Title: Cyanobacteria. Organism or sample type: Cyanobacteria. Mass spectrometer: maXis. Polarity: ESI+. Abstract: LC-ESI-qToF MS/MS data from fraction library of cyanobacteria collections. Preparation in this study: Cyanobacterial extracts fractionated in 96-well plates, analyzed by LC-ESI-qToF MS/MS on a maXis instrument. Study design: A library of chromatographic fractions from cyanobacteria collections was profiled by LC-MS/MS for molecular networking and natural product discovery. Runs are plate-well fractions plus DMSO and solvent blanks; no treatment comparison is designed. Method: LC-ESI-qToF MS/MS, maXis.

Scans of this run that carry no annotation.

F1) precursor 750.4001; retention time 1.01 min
709.3812 999
711.3808 562
710.3845 456
712.3828 218
713.3833 33
693.3461 29

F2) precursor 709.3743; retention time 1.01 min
709.3774 999
226.9517 426
158.9625 280
290.1000 252
706.4360 233
707.4847 182
495.2754 154
706.2021 149
345.1568 139
705.4180 125
707.4269 119
695.3431 115
639.4644 111
591.9014 107
673.9445 107
620.4129 106
693.3412 106
187.1512 104

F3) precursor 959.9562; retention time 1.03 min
959.9589 999
646.7422 88
344.8264 78
757.0606 75
825.1035 75
857.9128 72
249.1481 70
838.2761 70
503.4313 62
787.6913 62
914.4698 62
174.0318 58
790.8448 58

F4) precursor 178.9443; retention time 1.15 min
101.0040 999
134.9566 230
140.9951 110
162.9723 103
137.0031 87
137.9999 87
146.0022 87
97.9965 85
116.0006 82
100.9361 75
177.1224 75
98.9880 74
177.0935 74
106.9972 72
118.9299 71
142.9473 71
143.9939 68
158.9661 68

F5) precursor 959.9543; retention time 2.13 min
959.9626 999
255.0831 103
541.0397 80
804.8380 78
805.6738 78
467.8800 73
851.3390 73
888.7382 69
413.2481 68
824.8300 68
842.7488 66
714.7582 64
861.0645 64
690.8313 61
532.7665 59
921.4837 59

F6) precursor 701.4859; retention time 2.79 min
701.4941 999
462.2697 81
682.8553 81
330.9252 77
683.6721 77
362.1464 73
482.2027 71
295.1728 70
170.0845 64
385.0326 63
638.8251 63
229.9880 61
386.0682 61
637.3671 61
211.1488 60
275.0988 60
519.0870 60
699.2205 60

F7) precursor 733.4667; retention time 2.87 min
733.4735 999
701.4367 419
458.2585 264
336.1788 238
304.1535 210
459.2535 196
702.4606 196
337.1794 183
702.4234 183
310.1970 174
553.3987 157
185.1649 125
460.2548 125
314.1414 123
158.0638 119
186.1560 119
339.1252 113
588.0579 111

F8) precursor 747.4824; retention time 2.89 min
747.4896 999
336.1814 259
715.4658 164
745.1303 131
709.3751 129
82.0209 119
337.1828 119
305.1639 117
616.7402 115
718.6976 115
517.1529 111
571.6823 108
658.3291 106
567.4339 104
389.9457 102
341.1553 101
691.2025 101
609.1176 99

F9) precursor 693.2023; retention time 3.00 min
693.2086 999
676.1940 202
606.1644 193
603.1801 168
647.1584 143
666.1904 96
557.1755 92
585.1754 87
620.1735 86
134.1032 83
211.1315 82
301.1147 82
677.2071 80
683.2144 79
630.1224 78
665.1924 78
679.2872 76
130.0480 75

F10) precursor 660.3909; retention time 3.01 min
660.3947 999
313.2473 270
398.2652 220
341.2370 165
228.1596 149
229.1593 125
517.3408 84
120.0806 69
414.1967 61
370.2682 50
314.2514 49
589.6469 49
210.1522 48
234.0899 47
270.0223 47
460.0643 47
541.1965 46
132.1078 44

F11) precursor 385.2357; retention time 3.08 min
385.2390 999
100.1105 130
195.0165 97
370.2550 94
123.0785 91
230.1450 91
162.0876 86
245.9042 84
337.1052 83
383.1098 83
131.0463 81
151.0863 81
184.0980 81
312.1921 81
152.0590 79
176.0620 79
186.1289 79
229.0895 79

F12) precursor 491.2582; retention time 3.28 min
491.2620 999
223.1275 261
344.1994 148
346.1953 103
455.2787 99
429.7838 95
308.0581 92
430.9233 92
423.0191 86
152.1033 85
363.1130 85
225.1274 83
261.0489 83
250.9263 81
277.1660 81
351.3095 81
424.6745 81
138.0150 79

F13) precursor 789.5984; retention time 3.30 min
789.6085 999
771.6021 125
301.2130 68
717.5696 67
147.1143 61
175.1454 60
627.5117 58
753.5815 55
131.0863 53
772.6076 48
167.1058 46
184.1329 46
121.1016 46
145.1023 44
229.1580 42
160.1198 41
285.2560 40
173.1297 40

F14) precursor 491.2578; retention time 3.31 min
491.2635 999
223.1275 198
344.1894 150
446.1983 77
458.7335 67
489.1963 63
263.0754 62
277.1362 62
317.1719 62
323.2656 62
233.1530 61
180.0696 59
273.1260 59
279.1468 59
248.1690 57
326.1826 56
349.2124 56
222.1225 55

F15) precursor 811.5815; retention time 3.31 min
811.5902 999
365.2704 64
156.9498 56
732.4624 54
589.1591 53
123.1227 52
189.0456 51
762.9591 51
795.8062 49
796.8958 49
242.0804 47
261.1003 47
352.2166 47
379.1815 47
716.1472 47
717.8152 47
790.5932 47
674.3269 46

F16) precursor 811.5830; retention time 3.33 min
811.5900 999
405.7849 27
809.5557 21
710.2228 21
314.1858 21
374.2766 20
497.1238 19
396.2792 17
295.2039 17
275.1783 16
186.0991 16
328.2372 16
374.2064 16
432.2052 16
461.2607 16
491.2453 16
789.6760 16
708.8745 15

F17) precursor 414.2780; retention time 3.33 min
414.2801 999
405.2737 313
396.2723 164
405.7740 159
396.7710 154
372.2590 103
368.7478 97
155.0383 87
406.2768 85
259.1855 83
393.1989 70
411.1982 68
378.2599 67
389.7847 65
189.1311 63
290.2120 63
313.1900 62
371.7848 62

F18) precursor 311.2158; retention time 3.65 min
311.2184 999
309.2007 734
309.1350 210
274.1031 139
275.2010 139
293.2077 133
146.0817 116
192.0210 116
235.1255 114
200.8603 104
113.0953 100
210.8021 100
107.9699 98
231.2032 98
183.0707 94
268.1160 94
133.1049 92
141.1258 92

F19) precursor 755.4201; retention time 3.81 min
437.1925 999
438.1944 365
218.9294 112
439.2004 107
711.9297 93
328.1397 87
616.0828 83
461.2990 80
261.1483 78
129.9890 76
437.0471 75
644.7143 75
661.0894 73
290.9006 71
480.0811 68
370.9792 65
458.2477 63
737.3668 63

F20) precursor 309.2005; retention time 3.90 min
309.2029 999
145.0826 57
121.1037 54
134.1056 53
307.1679 53
161.9914 52
280.8061 50
223.0835 49
252.1795 47
193.1351 46
267.1326 46
275.7728 46
243.1282 43
264.2227 43
240.1859 42
276.1411 42
258.8604 41
103.0425 39

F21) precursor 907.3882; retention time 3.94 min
907.4014 999
575.1249 181
226.9609 154
501.1033 127
577.1461 120
776.4781 116
904.9999 116
469.2714 112
796.3848 109
616.2906 107
530.2839 105
714.6675 105
835.4899 105
840.4274 103
506.9074 100
763.3773 100
810.9019 100
826.1277 100

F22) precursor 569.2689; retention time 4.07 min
569.2738 999
509.2539 140
567.2703 119
566.3444 87
539.2606 85
556.2836 79
471.2611 78
510.2288 76
372.9101 75
356.0482 73
566.7535 72
261.9598 69
481.2675 69
147.1130 68
402.8714 68
567.0520 68
424.7075 67
197.1347 65

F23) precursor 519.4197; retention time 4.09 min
465.3928 999
483.4040 317
466.3925 294
447.3810 258
419.3855 257
501.4170 162
448.3859 138
498.5016 115
169.0848 110
502.3469 108
484.4072 107
519.4265 91
207.2100 85
251.1641 84
197.1160 81
123.1138 65
402.3681 65
447.7679 64

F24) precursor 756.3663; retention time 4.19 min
756.3707 999
575.2963 330
475.2629 273
227.0476 238
195.0235 236
511.2838 213
576.2995 198
577.3016 173
476.2790 160
263.0432 142
493.2740 138
213.0307 131
577.3734 127
457.2538 117
245.2306 111
214.0363 108
215.0524 108
557.2866 104

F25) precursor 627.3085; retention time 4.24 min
627.3159 999
266.1109 99
396.2395 99
343.1358 88
181.0950 74
301.1916 72
424.2211 71
266.0810 69
178.0828 64
437.4134 64
107.9670 63
469.2971 63
144.0894 62
625.3819 62
244.1378 61
267.1174 59
379.1660 59
330.1293 58

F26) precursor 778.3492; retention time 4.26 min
778.3553 999
385.2516 175
615.2933 148
447.0944 102
514.2410 95
775.4700 95
734.3450 92
569.2974 89
446.1078 88
484.7500 84
265.0294 75
616.3098 75
132.9901 74
517.2933 73
378.2482 72
571.2620 70
118.0546 68
697.2068 68

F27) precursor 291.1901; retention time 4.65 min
291.1927 999
160.1293 142
273.2133 122
140.9200 101
289.2147 89
161.1416 87
95.0905 85
126.0013 79
184.8683 79
226.9556 79
158.1188 78
232.9190 78
249.1790 78
197.1261 74
243.1094 74
134.1124 73
273.1086 73
255.0955 71

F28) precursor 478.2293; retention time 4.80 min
478.2309 999
476.3476 125
401.0873 86
355.1246 74
229.0592 73
314.8543 73
240.8771 71
207.0992 68
351.1414 68
356.2582 67
147.0791 65
437.2133 65
476.4248 65
245.1930 64
370.8410 62
411.2028 61
384.2050 58
453.1576 58

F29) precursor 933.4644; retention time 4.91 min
478.2342 999
480.2287 351
479.2374 304
481.2348 84
482.2395 23

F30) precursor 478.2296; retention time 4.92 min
478.2349 999
